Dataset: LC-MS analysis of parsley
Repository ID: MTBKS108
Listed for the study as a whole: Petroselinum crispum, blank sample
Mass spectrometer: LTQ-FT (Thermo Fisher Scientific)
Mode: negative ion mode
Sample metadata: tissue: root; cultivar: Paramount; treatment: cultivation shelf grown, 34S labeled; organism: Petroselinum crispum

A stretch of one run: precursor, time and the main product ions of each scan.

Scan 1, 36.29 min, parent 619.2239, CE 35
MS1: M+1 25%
573.1816 / 1.00
527.2455 / 0.90
600.9854 / 0.79
532.4254 / 0.72
575.1887 / 0.62
601.7681 / 0.38
389.2092 / 0.35
576.3276 / 0.33
531.0905 / 0.30
503.2453 / 0.27
308.0878 / 0.23
439.3724 / 0.22
467.4088 / 0.21
489.3286 / 0.21
523.1723 / 0.20
499.1289 / 0.18
423.1155 / 0.17
272.1364 / 0.17

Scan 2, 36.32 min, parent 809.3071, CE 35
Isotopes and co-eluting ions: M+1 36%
765.4318 / 1.00
790.2682 / 0.53
440.4300 / 0.42
644.2516 / 0.38
537.3838 / 0.25
646.2322 / 0.24
483.4063 / 0.23
619.4329 / 0.18
773.3621 / 0.17
409.3138 / 0.16
341.0625 / 0.15
481.2141 / 0.14
272.0970 / 0.14
605.9855 / 0.12
724.2999 / 0.11
539.3488 / 0.10
503.2361 / 0.07
482.3085 / 0.07

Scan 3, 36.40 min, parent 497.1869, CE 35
335.0821 / 1.00
453.2399 / 0.46
173.0914 / 0.34
275.1501 / 0.21
244.9563 / 0.07

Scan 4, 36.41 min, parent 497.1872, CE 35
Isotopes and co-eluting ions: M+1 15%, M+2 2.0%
335.1589 / 1.00
453.2462 / 0.37
173.0143 / 0.30
275.1126 / 0.21
244.9571 / 0.07

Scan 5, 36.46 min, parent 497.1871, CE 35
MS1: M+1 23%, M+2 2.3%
335.1243 / 1.00
453.2217 / 0.68
173.0420 / 0.38
275.0835 / 0.24
245.0418 / 0.06

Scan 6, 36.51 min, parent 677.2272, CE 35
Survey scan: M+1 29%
633.2917 / 1.00
639.1450 / 0.20
658.9922 / 0.05
641.2961 / 0.04

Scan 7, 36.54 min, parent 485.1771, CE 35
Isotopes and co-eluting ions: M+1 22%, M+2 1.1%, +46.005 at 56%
305.2319 / 1.00
189.0216 / 0.75
161.0353 / 0.33
203.0787 / 0.33
467.2187 / 0.29
323.2276 / 0.23
221.0901 / 0.10
457.3307 / 0.08
439.2829 / 0.07
175.0496 / 0.07

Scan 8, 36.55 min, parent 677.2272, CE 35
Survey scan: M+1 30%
633.2849 / 1.00
639.2728 / 0.25
383.3693 / 0.07
641.2873 / 0.06
659.0906 / 0.05
221.1740 / 0.05

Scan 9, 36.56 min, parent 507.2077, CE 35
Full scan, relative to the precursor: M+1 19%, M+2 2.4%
461.2910 / 1.00
489.3561 / 0.05
345.1847 / 0.04
447.2762 / 0.04

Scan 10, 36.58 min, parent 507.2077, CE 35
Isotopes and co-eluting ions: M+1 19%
461.3206 / 1.00
447.1464 / 0.04

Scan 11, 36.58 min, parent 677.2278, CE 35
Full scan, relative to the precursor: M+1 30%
633.3890 / 1.00
639.1514 / 0.30
641.2653 / 0.12
659.3361 / 0.10
305.0764 / 0.10
632.7805 / 0.09
395.1613 / 0.08
383.0505 / 0.05
322.9990 / 0.05
244.9596 / 0.05

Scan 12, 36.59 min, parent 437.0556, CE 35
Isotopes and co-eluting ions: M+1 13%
243.0033 / 1.00

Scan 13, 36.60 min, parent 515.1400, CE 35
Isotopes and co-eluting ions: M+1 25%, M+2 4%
337.1383 / 1.00
471.3692 / 0.60
176.9952 / 0.47
497.3264 / 0.42
192.9753 / 0.28
339.1347 / 0.27
355.1623 / 0.23
479.1808 / 0.19
175.0096 / 0.15
353.1746 / 0.13
217.0564 / 0.11
496.7086 / 0.09
214.7713 / 0.07
335.1422 / 0.06
201.1030 / 0.05
277.1873 / 0.05
308.1589 / 0.05

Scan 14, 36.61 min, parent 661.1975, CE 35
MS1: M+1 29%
617.2992 / 1.00
593.3146 / 0.47
599.3282 / 0.44
499.3439 / 0.34
217.1693 / 0.27
485.3407 / 0.17
220.9843 / 0.16
455.3190 / 0.15
473.1931 / 0.15
379.1674 / 0.14
397.2184 / 0.14
337.3109 / 0.12
517.4053 / 0.12
571.1347 / 0.11
642.8297 / 0.11
215.2460 / 0.11
257.0922 / 0.09
237.0203 / 0.09

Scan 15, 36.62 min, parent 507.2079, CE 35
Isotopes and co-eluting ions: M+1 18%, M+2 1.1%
461.2571 / 1.00

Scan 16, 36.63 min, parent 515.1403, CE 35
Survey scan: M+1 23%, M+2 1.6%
337.2049 / 1.00
471.2461 / 0.50
177.0793 / 0.46
497.1858 / 0.24
355.1671 / 0.21
193.0072 / 0.15
339.0250 / 0.12
175.0022 / 0.11
173.0883 / 0.08
235.0854 / 0.07
479.2106 / 0.06
429.2186 / 0.06
215.0832 / 0.06
319.2137 / 0.05
335.1200 / 0.05
469.3464 / 0.05
216.8879 / 0.04

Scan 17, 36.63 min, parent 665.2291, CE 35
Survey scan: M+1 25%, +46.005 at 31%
383.2513 / 1.00
340.9664 / 0.56
545.3386 / 0.53
503.3961 / 0.36
647.2131 / 0.21
323.0551 / 0.12
221.0963 / 0.10
292.7597 / 0.09
443.2350 / 0.09
413.3679 / 0.08
587.3350 / 0.08
485.2576 / 0.08
263.1992 / 0.08
505.6500 / 0.05
621.3498 / 0.05
311.0429 / 0.05
497.3751 / 0.05
527.2806 / 0.04

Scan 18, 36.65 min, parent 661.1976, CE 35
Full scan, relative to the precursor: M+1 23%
593.2144 / 1.00
499.2036 / 0.53
617.4876 / 0.49
643.0566 / 0.44
517.2164 / 0.40
481.1402 / 0.25
599.2252 / 0.21
221.0172 / 0.19
397.3058 / 0.18
379.2193 / 0.15
192.8418 / 0.14
305.1993 / 0.13
575.3243 / 0.13
467.2309 / 0.12
403.2902 / 0.12
301.0684 / 0.12
485.2575 / 0.12
361.2429 / 0.11

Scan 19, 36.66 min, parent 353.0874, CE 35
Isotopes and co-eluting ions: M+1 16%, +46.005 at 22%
191.0317 / 1.00

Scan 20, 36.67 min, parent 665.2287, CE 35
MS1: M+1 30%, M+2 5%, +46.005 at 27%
383.2028 / 1.00
340.9648 / 0.42
545.2861 / 0.34
503.3302 / 0.26
569.2330 / 0.15
527.3048 / 0.13
647.2684 / 0.13
221.1273 / 0.12
587.5516 / 0.10
485.1255 / 0.10
621.4084 / 0.09
323.1577 / 0.08
619.0626 / 0.08
443.3107 / 0.07
245.1308 / 0.07
412.7418 / 0.06
473.1047 / 0.06
603.3859 / 0.05

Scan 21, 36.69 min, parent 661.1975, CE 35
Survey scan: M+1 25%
593.3697 / 1.00
517.2598 / 0.42
379.1649 / 0.32
221.0764 / 0.32
499.1635 / 0.29
599.2973 / 0.15
617.2548 / 0.14
305.0300 / 0.14
485.0638 / 0.14
229.0866 / 0.11
565.3897 / 0.11
397.4106 / 0.09
651.8892 / 0.09
531.0734 / 0.08
454.9318 / 0.08
301.1515 / 0.08
217.1587 / 0.08
643.4258 / 0.08

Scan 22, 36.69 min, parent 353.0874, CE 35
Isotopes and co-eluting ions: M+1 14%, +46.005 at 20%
191.0096 / 1.00

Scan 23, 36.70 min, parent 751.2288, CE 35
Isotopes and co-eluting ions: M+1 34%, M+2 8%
707.3360 / 1.00

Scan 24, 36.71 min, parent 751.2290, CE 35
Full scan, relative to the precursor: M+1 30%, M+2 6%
707.3057 / 1.00

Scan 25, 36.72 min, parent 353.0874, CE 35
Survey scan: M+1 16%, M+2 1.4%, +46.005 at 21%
191.0395 / 1.00

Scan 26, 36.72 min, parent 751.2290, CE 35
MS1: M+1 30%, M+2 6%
708.2931 / 1.00

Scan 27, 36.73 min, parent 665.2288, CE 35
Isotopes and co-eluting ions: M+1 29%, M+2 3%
383.1689 / 1.00
545.3637 / 0.39
340.9015 / 0.32
503.3588 / 0.32
569.2465 / 0.16
323.1404 / 0.15
221.0896 / 0.15
587.2438 / 0.11
647.3102 / 0.11
621.2726 / 0.11
646.6362 / 0.08
485.0632 / 0.06
619.3227 / 0.06
304.9393 / 0.06
443.2184 / 0.06
245.2579 / 0.05
413.2990 / 0.05

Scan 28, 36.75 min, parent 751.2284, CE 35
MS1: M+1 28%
707.3436 / 1.00

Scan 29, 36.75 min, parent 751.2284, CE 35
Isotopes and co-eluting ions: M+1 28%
708.2958 / 1.00

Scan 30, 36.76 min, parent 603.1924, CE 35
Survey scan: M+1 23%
431.2059 / 1.00
585.3143 / 0.16
413.2137 / 0.15
